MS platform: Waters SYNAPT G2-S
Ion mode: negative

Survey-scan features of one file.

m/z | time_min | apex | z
296.869 | 11.23 | 3.4e2 | -
764.786 | 11.23 | 2.7e2 | -
670.757 | 11.23 | 2.2e2 | -
240.926 | 11.28 | 6.7e2 | -
170.943 | 11.28 | 5.4e2 | -
806.709 | 11.28 | 2.8e2 | -
825.715 | 11.28 | 2.6e2 | -
501.836 | 11.28 | 1.9e2 | -
166.981 | 11.28 | 1.7e2 | -
704.792 | 11.36 | 1.5e3 | -
804.717 | 11.36 | 9.3e2 | -
824.774 | 11.36 | 4.1e2 | -
628.773 | 11.36 | 3.3e2 | -
600.769 | 11.36 | 3.0e2 | -
832.715 | 11.36 | 2.1e2 | -
747.774 | 11.36 | 2.0e2 | -
521.903 | 11.36 | 2.0e2 | -
365.132 | 11.36 | 1.9e2 | -
233.971 | 11.42 | 2.5e2 | -
602.767 | 11.42 | 2.1e2 | -
137.890 | 11.42 | 1.6e2 | -
237.943 | 11.48 | 3.7e2 | -
134.864 | 11.48 | 3.1e2 | -
810.667 | 11.48 | 2.4e2 | -
684.733 | 11.48 | 2.1e2 | -
197.989 | 11.48 | 2.0e2 | -
826.711 | 11.48 | 1.8e2 | -
848.750 | 11.48 | 1.8e2 | -
815.760 | 11.48 | 1.6e2 | -
764.749 | 11.56 | 3.0e2 | -
173.081 | 11.56 | 2.0e2 | -
266.930 | 11.61 | 4.5e2 | -
489.267 | 11.61 | 3.0e2 | -
730.718 | 11.61 | 2.7e2 | -
730.789 | 11.61 | 2.6e2 | -
714.732 | 11.61 | 2.2e2 | -
266.902 | 11.61 | 1.7e2 | -
237.033 | 11.61 | 1.5e2 | -
381.224 | 11.69 | 9.3e2 | -
794.695 | 11.69 | 3.0e2 | -
165.040 | 11.69 | 2.6e2 | -
350.891 | 11.69 | 2.4e2 | -
422.819 | 11.69 | 2.2e2 | -
408.844 | 11.69 | 2.1e2 | -
834.741 | 11.69 | 2.1e2 | -
838.714 | 11.69 | 2.0e2 | -
205.935 | 11.75 | 5.2e2 | -
752.709 | 11.75 | 4.0e2 | -
491.352 | 11.75 | 3.6e2 | -
516.799 | 11.75 | 3.6e2 | -
816.760 | 11.75 | 2.7e2 | -
340.859 | 11.75 | 2.1e2 | -
721.765 | 11.75 | 2.0e2 | -
256.902 | 11.75 | 1.8e2 | -
825.701 | 11.75 | 1.7e2 | -
349.906 | 11.75 | 1.5e2 | -
312.166 | 11.83 | 4.7e2 | -
680.785 | 11.83 | 3.8e2 | -
121.029 | 11.83 | 3.2e2 | -
770.688 | 11.83 | 3.1e2 | -
569.823 | 11.83 | 2.8e2 | -
376.896 | 11.83 | 2.6e2 | -
835.742 | 11.83 | 2.2e2 | -
823.745 | 11.83 | 2.1e2 | -
279.160 | 11.89 | 6.8e2 | -
428.954 | 11.89 | 2.3e2 | -
114.989 | 11.89 | 1.4e2 | -
836.753 | 11.94 | 2.9e2 | -
142.996 | 11.94 | 2.8e2 | -
125.928 | 11.94 | 2.3e2 | -
664.856 | 11.94 | 1.6e2 | -
562.794 | 11.94 | 1.2e2 | -
490.806 | 12.02 | 4.5e2 | -
796.688 | 12.02 | 2.8e2 | -
181.070 | 12.02 | 2.5e2 | -
606.859 | 12.08 | 3.2e2 | -
333.934 | 12.08 | 2.5e2 | -
528.886 | 12.08 | 2.0e2 | -
600.755 | 12.08 | 1.6e2 | -
237.941 | 12.16 | 2.9e2 | -
225.954 | 12.16 | 2.3e2 | -
554.847 | 12.22 | 4.3e2 | -
250.141 | 12.22 | 3.4e2 | -
501.834 | 12.22 | 2.5e2 | -
277.063 | 12.22 | 1.7e2 | -
233.152 | 12.22 | 1.5e2 | -
256.900 | 12.30 | 4.2e2 | -
417.887 | 12.30 | 3.4e2 | -
233.969 | 12.30 | 3.1e2 | -
789.745 | 12.30 | 2.8e2 | -
151.011 | 12.30 | 2.4e2 | -
327.120 | 12.30 | 2.0e2 | -
386.936 | 12.30 | 1.7e2 | -
737.747 | 12.30 | 1.7e2 | -
213.013 | 12.35 | 7.7e2 | -
570.820 | 12.35 | 5.3e2 | -
338.861 | 12.35 | 4.1e2 | -
741.830 | 12.35 | 1.6e2 | -
570.814 | 12.41 | 5.9e2 | -
340.998 | 12.41 | 2.6e2 | -
